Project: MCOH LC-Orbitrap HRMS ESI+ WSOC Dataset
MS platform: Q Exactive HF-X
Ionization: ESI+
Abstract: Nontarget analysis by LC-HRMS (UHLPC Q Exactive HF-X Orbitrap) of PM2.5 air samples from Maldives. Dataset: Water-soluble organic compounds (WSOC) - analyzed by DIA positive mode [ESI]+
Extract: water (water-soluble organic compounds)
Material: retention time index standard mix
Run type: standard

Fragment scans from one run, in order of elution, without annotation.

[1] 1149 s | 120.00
50.0155(8%)
51.0232(8%)
53.0025(12%)
53.0389(13%)
55.0181(8%)
55.0545(33%)
56.0497(12%)
58.0289(37%)
58.0653(51%)
59.0493(100%)
59.0606(13%)
59.0731(41%)
60.0446(20%)
62.9292(21%)
62.9818(20%)
64.9273(11%)
65.0387(30%)
67.0543(22%)
69.0335(17%)
69.0699(25%)
70.0652(10%)
71.0491(9%)
78.9991(23%)
79.0589(21%)
81.0772(14%)
91.0593(21%)
93.0740(7%)
95.0534(13%)
95.0646(7%)
96.0487(7%)
98.9875(24%)
100.0790(77%)
105.0459(7%)
105.0710(7%)
114.0914(7%)
118.0861(32%)

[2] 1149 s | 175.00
51.0233(29%)
53.0389(23%)
55.0545(34%)
57.0701(18%)
62.9292(64%)
62.9818(23%)
63.0230(42%)
64.9273(30%)
65.0387(78%)
67.0543(22%)
69.0699(13%)
72.0444(26%)
79.0590(26%)
81.0772(31%)
83.0930(35%)
91.0593(28%)
93.0740(17%)
95.0534(33%)
95.0897(21%)
105.0346(15%)
105.0458(21%)
105.0710(17%)
107.0867(15%)
109.0647(17%)
111.0440(15%)
118.0861(20%)
121.0283(54%)
121.0395(35%)
123.0803(20%)
133.0283(27%)
135.0439(46%)
136.0215(15%)
138.9926(73%)
140.9908(33%)
149.0232(100%)
163.0388(66%)

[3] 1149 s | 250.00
53.0389(20%)
55.0181(25%)
55.0545(68%)
57.0701(96%)
59.0606(46%)
62.9818(32%)
65.0387(49%)
67.0543(34%)
69.0699(57%)
71.0855(47%)
79.0589(30%)
81.0772(45%)
83.0929(52%)
85.1079(26%)
88.0816(75%)
89.0657(19%)
91.0593(38%)
93.0740(21%)
95.0533(24%)
95.0897(52%)
96.0850(24%)
97.0680(22%)
97.1044(42%)
102.0936(50%)
107.0867(21%)
109.1011(36%)
111.1167(21%)
113.0344(20%)
114.0913(43%)
115.0541(20%)
121.1010(25%)
128.9533(42%)
135.1167(22%)
149.0232(100%)
179.9934(24%)
227.1750(46%)

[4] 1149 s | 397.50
55.0545(17%)
57.0701(31%)
59.0606(100%)
62.9819(9%)
67.0543(9%)
69.0699(30%)
71.0855(22%)
73.0468(6%)
79.0590(18%)
81.0772(8%)
83.0930(8%)
85.1079(12%)
89.0657(64%)
91.0593(9%)
95.0898(8%)
96.0851(25%)
97.0681(5%)
97.1045(7%)
107.0503(8%)
109.1011(5%)
111.1168(5%)
113.1072(6%)
114.0913(53%)
128.9534(16%)
133.0858(49%)
149.0233(17%)
151.0964(8%)
177.1121(19%)
195.1227(16%)
209.1647(6%)
239.1487(21%)
283.1749(21%)
284.2945(14%)
322.2484(21%)
340.2590(15%)
347.1193(7%)

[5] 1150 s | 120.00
50.0154(7%)
51.0232(7%)
53.0025(10%)
53.0389(11%)
55.0181(6%)
55.0545(33%)
56.0497(9%)
58.0289(30%)
58.0653(50%)
59.0493(100%)
59.0731(35%)
60.0446(18%)
62.9292(23%)
62.9818(16%)
64.9273(8%)
65.0387(25%)
67.0543(18%)
68.0495(5%)
69.0335(15%)
69.0699(22%)
70.0651(9%)
71.0491(7%)
78.9991(17%)
79.0589(18%)
81.0771(11%)
91.0593(18%)
93.0740(5%)
95.0533(10%)
95.0645(7%)
98.9874(18%)
100.0790(65%)
105.0459(7%)
105.0710(7%)
112.0993(6%)
114.0913(7%)
118.0861(24%)

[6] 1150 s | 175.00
51.0232(17%)
53.0389(15%)
55.0545(22%)
57.0701(11%)
62.9291(100%)
62.9818(15%)
63.0230(29%)
64.9273(51%)
65.0386(51%)
67.0543(12%)
69.0699(9%)
72.0443(19%)
79.0589(18%)
81.0771(18%)
83.0929(24%)
91.0593(17%)
93.0740(12%)
95.0533(21%)
95.0897(13%)
105.0346(10%)
105.0458(15%)
105.0710(10%)
107.0866(10%)
109.0647(11%)
111.0439(10%)
118.0861(14%)
121.0283(39%)
121.0394(23%)
121.9660(10%)
123.0803(14%)
133.0283(18%)
135.0439(30%)
138.9926(81%)
140.9907(36%)
149.0232(71%)
163.0387(45%)

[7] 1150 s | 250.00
55.0181(17%)
55.0545(57%)
57.0701(85%)
59.0605(40%)
62.9818(33%)
65.0386(43%)
67.0543(34%)
69.0699(54%)
71.0855(49%)
79.0589(28%)
81.0771(43%)
83.0929(51%)
85.1078(26%)
88.0816(77%)
89.0657(21%)
91.0593(36%)
93.0740(19%)
95.0533(20%)
95.0897(47%)
96.0850(22%)
97.0680(21%)
97.1044(38%)
100.0789(16%)
102.0936(47%)
107.0866(21%)
109.1011(34%)
111.1167(17%)
113.0344(19%)
114.0912(39%)
115.0541(18%)
121.1010(25%)
128.9533(39%)
135.1166(23%)
149.0232(100%)
179.9934(21%)
227.1750(49%)

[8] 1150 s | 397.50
55.0545(19%)
57.0701(32%)
59.0606(100%)
62.9818(11%)
67.0543(10%)
69.0699(32%)
71.0855(23%)
73.0467(7%)
79.0589(21%)
81.0772(10%)
83.0929(9%)
85.1078(14%)
89.0657(69%)
91.0593(10%)
95.0897(9%)
96.0850(28%)
97.0680(7%)
97.1044(9%)
107.0502(10%)
109.1011(6%)
111.1167(5%)
113.1072(8%)
114.0912(56%)
128.9533(22%)
133.0858(52%)
149.0232(19%)
151.0963(9%)
177.1119(17%)
195.1225(15%)
209.1646(6%)
239.1485(20%)
283.1747(21%)
284.2943(15%)
322.2484(23%)
340.2589(17%)
347.1191(7%)

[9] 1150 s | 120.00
50.0154(8%)
51.0232(7%)
53.0025(12%)
53.0388(11%)
55.0181(7%)
55.0545(33%)
56.0497(9%)
58.0289(32%)
58.0653(51%)
59.0493(100%)
59.0731(36%)
60.0445(20%)
62.9291(23%)
62.9818(16%)
64.9273(9%)
65.0386(29%)
67.0543(20%)
68.0495(5%)
69.0335(14%)
69.0699(22%)
70.0651(8%)
71.0491(7%)
78.9990(20%)
79.0589(21%)
81.0772(12%)
91.0593(19%)
95.0533(12%)
95.0645(7%)
98.9874(20%)
100.0789(69%)
105.0458(9%)
105.0710(6%)
107.0502(5%)
112.0993(7%)
114.0912(8%)
118.0861(29%)

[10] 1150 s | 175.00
51.0232(25%)
53.0389(26%)
55.0545(33%)
57.0701(16%)
62.9291(96%)
62.9818(23%)
63.0230(40%)
64.9273(44%)
65.0386(79%)
67.0543(19%)
69.0699(13%)
72.0443(29%)
79.0589(26%)
81.0771(27%)
83.0929(32%)
91.0593(28%)
93.0740(18%)
95.0533(31%)
95.0897(19%)
105.0346(14%)
105.0458(21%)
105.0710(16%)
107.0866(14%)
109.0647(16%)
111.0439(17%)
118.0861(22%)
121.0283(56%)
121.0394(32%)
123.0803(21%)
133.0282(24%)
135.0439(43%)
136.0214(14%)
138.9926(75%)
140.9907(35%)
149.0232(100%)
163.0387(69%)

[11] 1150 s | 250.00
53.0388(17%)
55.0545(51%)
57.0701(81%)
59.0606(45%)
62.9818(35%)
65.0387(38%)
67.0543(31%)
69.0699(46%)
71.0855(42%)
79.0589(25%)
81.0772(39%)
83.0929(49%)
85.1078(23%)
88.0816(65%)
89.0657(20%)
91.0593(35%)
93.0740(19%)
95.0533(22%)
95.0897(46%)
96.0850(24%)
97.0680(19%)
97.1044(34%)
102.0936(41%)
107.0866(19%)
109.1011(31%)
111.1167(17%)
113.0344(16%)
114.0913(36%)
115.0541(16%)
121.1011(23%)
128.9533(38%)
135.1167(22%)
149.0232(100%)
179.9934(20%)
227.1750(45%)
244.0924(18%)

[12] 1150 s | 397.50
55.0545(21%)
57.0701(33%)
59.0606(100%)
62.9818(13%)
67.0543(10%)
69.0699(36%)
71.0855(26%)
73.0467(7%)
79.0589(24%)
81.0772(12%)
83.0930(10%)
85.1078(15%)
89.0657(72%)
91.0593(12%)
95.0897(10%)
96.0850(34%)
97.0680(8%)
97.1044(9%)
107.0502(11%)
109.1011(7%)
111.1167(6%)
113.1072(9%)
114.0913(68%)
128.9533(24%)
133.0858(50%)
149.0232(23%)
151.0964(10%)
177.1120(19%)
195.1226(16%)
209.1647(7%)
239.1486(23%)
283.1747(23%)
284.2944(17%)
322.2484(28%)
340.2590(19%)
347.1194(10%)
